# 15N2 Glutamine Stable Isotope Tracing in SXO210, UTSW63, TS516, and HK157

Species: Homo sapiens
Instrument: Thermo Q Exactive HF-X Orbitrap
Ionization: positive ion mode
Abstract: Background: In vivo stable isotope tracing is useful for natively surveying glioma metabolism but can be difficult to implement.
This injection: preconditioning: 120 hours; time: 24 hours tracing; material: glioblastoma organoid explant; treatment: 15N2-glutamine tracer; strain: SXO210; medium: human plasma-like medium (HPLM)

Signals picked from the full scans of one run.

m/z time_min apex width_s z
178.986 13.21 5.9e4 8 -
158.081 13.21 5.2e4 99 -
204.989 13.21 4.6e4 8 -
166.107 13.23 3.3e5 113 -
86.060 13.23 1.7e5 95 -
225.209 13.23 1.5e5 39 -
87.044 13.23 1.0e5 75 -
144.065 13.23 7.2e4 9 -
206.991 13.23 5.7e4 50 -
322.909 13.23 5.2e4 70 -
212.070 13.23 4.5e4 17 -
259.128 13.23 4.0e4 13 -
223.080 13.23 3.9e4 13 -
198.123 13.23 3.7e4 19 -
165.065 13.23 3.5e4 24 -
118.095 13.23 3.3e4 15 -
221.083 13.25 3.9e5 101 -
212.099 13.25 3.6e5 28 -
76.039 13.25 3.4e5 87 -
144.927 13.25 3.3e5 90 -
104.016 13.25 2.0e5 54 -
405.197 13.25 1.6e5 60 -
172.132 13.25 1.4e5 95 -
370.294 13.25 1.2e5 86 -
212.153 13.25 1.1e5 16 -
353.025 13.25 9.3e4 65 -
193.133 13.25 8.8e4 17 -
142.097 13.25 7.6e4 10 -
213.093 13.25 6.7e4 24 -
129.102 13.25 6.6e4 10 -
212.113 13.25 6.0e4 38 -
249.122 13.25 5.3e4 12 -
98.060 13.25 5.2e4 43 -
556.852 13.25 4.8e4 25 -
188.128 13.25 4.3e4 43 -
347.333 13.25 4.0e4 20 -
263.086 13.25 3.7e4 8 -
357.007 13.25 3.2e4 10 -
81.070 13.27 8.0e4 12 -
224.127 13.27 7.1e4 9 -
160.096 13.27 5.0e4 62 -
300.201 13.27 3.8e4 14 -
176.092 13.27 3.3e4 9 -
200.058 13.29 1.4e5 38 -
170.128 13.29 1.1e5 23 -
128.070 13.29 1.0e5 53 -
189.073 13.29 6.8e4 13 -
117.066 13.29 5.8e4 17 -
157.133 13.29 5.1e4 43 -
453.878 13.29 4.7e4 21 -
503.375 13.29 3.8e4 8 -
150.147 13.29 3.7e4 50 -
186.148 13.29 3.5e4 12 -
114.066 13.31 3.8e5 5 -
74.060 13.31 3.0e5 95 -
126.102 13.31 2.9e5 54 -
151.115 13.31 2.1e5 84 -
231.022 13.31 1.3e5 94 -
129.065 13.31 9.2e4 9 -
72.081 13.31 9.0e4 10 -
204.994 13.31 8.7e4 17 -
136.087 13.31 8.6e4 18 -
120.065 13.31 7.9e4 5 -
92.070 13.31 7.7e4 34 -
148.096 13.31 7.6e4 83 -
208.117 13.31 6.0e4 35 -
344.227 13.31 5.9e4 49 -
107.089 13.31 5.7e4 8 -
155.081 13.31 5.4e4 18 -
184.920 13.31 4.0e4 54 -
127.086 13.31 3.6e4 44 -
131.117 13.31 3.5e4 16 -
419.313 13.33 1.7e5 88 -
356.068 13.33 5.9e4 15 -
236.148 13.33 4.8e4 47 -
370.981 13.33 3.9e4 29 -
206.066 13.35 5.2e4 28 -
304.898 13.35 4.9e4 58 -
241.091 13.35 3.9e4 16 -
244.932 13.35 3.6e4 10 -
77.071 13.35 3.6e4 15 -
441.295 13.35 3.4e4 14 -
121.101 13.37 3.5e4 15 -
295.102 13.38 3.4e5 73 -
452.878 13.38 1.6e5 95 -
248.058 13.38 1.5e5 79 -
140.001 13.38 1.4e5 54 -
239.105 13.38 1.0e5 43 -
130.050 13.38 6.8e4 8 -
420.317 13.38 5.8e4 50 -
296.101 13.38 5.8e4 45 -
156.990 13.38 5.0e4 25 -
398.849 13.38 4.6e4 21 -
432.886 13.38 3.9e4 9 -
134.081 13.38 3.7e4 5 -
167.033 13.40 1.3e5 47 -
293.096 13.40 1.1e5 21 -
111.091 13.40 8.7e4 16 -
169.133 13.40 8.2e4 27 -
257.148 13.40 7.7e4 21 -
